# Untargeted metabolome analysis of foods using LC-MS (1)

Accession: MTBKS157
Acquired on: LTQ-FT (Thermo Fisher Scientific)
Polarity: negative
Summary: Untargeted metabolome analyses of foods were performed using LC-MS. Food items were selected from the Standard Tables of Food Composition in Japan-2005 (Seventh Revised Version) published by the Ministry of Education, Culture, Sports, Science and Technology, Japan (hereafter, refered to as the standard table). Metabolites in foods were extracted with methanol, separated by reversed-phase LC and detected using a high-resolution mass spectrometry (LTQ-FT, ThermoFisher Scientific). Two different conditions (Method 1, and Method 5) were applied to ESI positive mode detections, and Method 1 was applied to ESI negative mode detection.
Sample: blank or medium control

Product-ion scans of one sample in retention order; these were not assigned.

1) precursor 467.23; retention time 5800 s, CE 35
<pre>
362.19  0.01
405.58  0.02
449.28  1.00
450.33  0.31
451.46  0.07
452.29  0.02
</pre>

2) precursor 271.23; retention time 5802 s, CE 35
<pre>
102.94  0.05
134.13  0.10
156.95  0.05
166.95  0.10
178.23  0.11
206.97  0.18
210.07  0.06
215.05  0.33
220.31  0.12
225.12  0.12
226.40  0.23
228.10  0.69
229.22  0.38
240.96  0.10
244.11  0.06
246.86  0.10
254.18  1.00
255.32  0.39
</pre>

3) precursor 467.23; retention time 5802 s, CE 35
<pre>
212.98  0.01
405.42  0.01
423.23  0.03
449.26  1.00
450.37  0.30
451.43  0.02
</pre>

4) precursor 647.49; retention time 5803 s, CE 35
<pre>
197.19  0.08
248.96  0.14
297.09  0.19
359.12  0.06
374.25  0.21
383.07  0.06
411.62  0.17
415.03  0.06
452.21  0.06
477.17  0.06
504.08  0.21
562.99  0.25
567.26  0.12
567.96  0.06
573.01  0.07
579.49  0.14
583.57  0.09
601.26  0.27
608.98  0.26
611.42  0.21
629.24  1.00
647.13  0.08
</pre>

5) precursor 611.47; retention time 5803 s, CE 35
<pre>
170.30  0.19
210.21  0.11
235.31  1.00
281.39  0.43
285.24  0.07
297.56  0.14
313.33  0.26
329.35  0.31
341.47  0.10
345.29  0.24
405.29  0.08
439.32  0.07
451.74  0.11
467.12  0.09
514.09  0.10
531.50  0.10
552.76  0.12
556.93  0.08
563.53  0.08
574.46  0.09
593.42  0.70
594.64  0.16
</pre>

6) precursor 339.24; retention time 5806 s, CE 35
<pre>
128.98  0.05
170.09  0.05
170.93  0.02
183.06  1.00
184.09  0.14
197.04  0.12
198.08  0.03
212.00  0.02
238.87  0.04
240.30  0.02
245.17  0.03
253.18  0.04
271.34  0.74
275.35  0.05
295.23  0.05
303.38  0.02
310.95  0.02
311.66  0.04
321.34  1.00
322.31  0.03
323.33  0.27
339.28  0.14
</pre>

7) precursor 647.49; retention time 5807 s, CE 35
<pre>
298.98  0.19
316.07  0.05
375.30  0.13
376.79  0.07
389.65  0.05
433.41  0.05
497.48  0.18
538.61  0.10
550.44  0.08
568.47  0.09
577.49  0.11
585.57  0.09
587.10  0.25
588.40  0.14
590.40  0.20
593.93  0.08
595.12  0.06
601.28  1.00
603.77  0.20
612.34  0.14
629.07  0.49
629.96  0.30
</pre>

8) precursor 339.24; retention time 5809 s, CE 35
<pre>
126.89  0.02
154.90  0.02
170.11  0.03
183.04  0.55
184.08  0.09
197.16  0.08
197.94  0.04
212.08  0.06
226.38  0.02
238.95  0.02
243.17  0.03
245.20  0.03
271.29  0.53
275.34  0.08
284.97  0.02
295.35  0.03
311.27  0.04
319.25  0.02
321.32  1.00
322.08  0.02
323.29  0.13
339.40  0.05
</pre>

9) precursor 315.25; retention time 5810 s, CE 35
<pre>
167.00  0.01
173.05  0.02
225.08  0.01
242.92  0.02
253.33  0.54
255.13  0.04
257.29  0.01
267.16  0.02
271.23  0.02
273.21  0.02
281.21  0.02
295.50  0.01
297.29  1.00
298.23  0.02
</pre>

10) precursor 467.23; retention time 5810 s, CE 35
<pre>
403.53  0.01
405.46  0.02
420.96  0.01
422.55  0.01
423.43  0.04
449.30  1.00
450.30  0.29
451.42  0.05
</pre>

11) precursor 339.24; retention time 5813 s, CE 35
<pre>
127.02  0.02
169.98  0.02
182.96  0.63
183.97  0.08
197.05  0.10
233.36  0.02
239.07  0.02
245.25  0.02
253.19  0.02
259.36  0.01
271.29  0.57
275.26  0.04
277.34  0.02
281.28  0.01
283.42  0.02
295.33  0.09
303.21  0.02
306.98  0.02
311.33  0.05
321.27  1.00
323.33  0.15
339.32  0.03
</pre>

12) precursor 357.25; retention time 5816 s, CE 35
<pre>
185.09  0.02
200.96  0.02
227.11  0.04
229.14  0.04
231.13  0.02
241.11  0.02
243.33  0.09
245.18  0.03
255.31  0.03
257.33  0.03
263.18  0.06
269.17  0.02
271.27  0.10
273.15  0.04
277.32  0.02
285.26  0.05
299.21  0.03
312.61  0.03
315.18  0.05
323.35  0.04
339.26  1.00
341.34  0.27
</pre>
